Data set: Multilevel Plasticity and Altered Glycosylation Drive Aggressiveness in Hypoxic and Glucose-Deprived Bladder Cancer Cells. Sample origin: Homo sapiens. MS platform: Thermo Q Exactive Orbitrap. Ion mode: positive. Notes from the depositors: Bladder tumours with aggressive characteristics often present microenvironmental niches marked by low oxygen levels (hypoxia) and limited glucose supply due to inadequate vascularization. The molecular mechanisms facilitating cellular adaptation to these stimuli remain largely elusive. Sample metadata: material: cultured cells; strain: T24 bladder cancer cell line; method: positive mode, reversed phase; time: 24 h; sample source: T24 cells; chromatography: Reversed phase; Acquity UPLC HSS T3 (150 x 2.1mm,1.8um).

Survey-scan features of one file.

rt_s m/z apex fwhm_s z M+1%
344 346.3314 5.6e5 9 1 22
345 258.2791 4.9e5 9 1 14
350 281.0946 5.4e5 9 - -
352 280.1882 7.4e5 8 1 13
352 112.9788 4.9e5 358 - -
352 99.0142 3.7e5 18 - -
354 258.2063 1.2e6 8 1 15
354 168.0162 3.8e5 332 - -
354 226.1801 3.5e5 8 - -
358 89.0716 1.9e6 293 1 5
359 79.0219 2.9e6 74 - -
359 100.0762 8.6e5 382 - -
359 301.1409 8.1e5 99 1 18
363 121.0287 4.3e5 20 - -
363 155.5286 3.7e5 9 - -
364 149.0234 2.4e7 10 1 9
364 177.0546 8.7e6 9 1 11
364 245.0784 3.0e6 9 1 13
364 223.0964 2.8e6 9 1 13
364 229.1046 6.3e5 9 - -
364 180.0381 5.6e5 9 2 16
364 261.0522 5.3e5 9 - -
364 125.0381 5.2e5 364 - -
364 190.0499 4.0e5 12 - -
364 307.0487 3.8e5 9 - -
364 323.0209 3.4e5 9 - -
365 172.0519 5.8e5 9 2 19
366 81.5213 3.7e6 15 - -
366 89.5074 3.2e6 9 - -
366 153.9934 2.3e6 358 - -
370 372.3108 6.7e5 8 1 22
370 270.9194 3.7e5 179 - -
371 228.1959 2.0e6 8 1 16
371 296.2196 1.1e6 8 1 18
371 312.1934 3.4e5 8 - -
377 317.1358 7.7e5 9 1 21
377 277.1434 7.1e5 9 1 19
377 331.0020 4.8e5 11 - -
378 327.0079 1.7e6 10 1 9
379 214.1260 7.4e5 9 - -
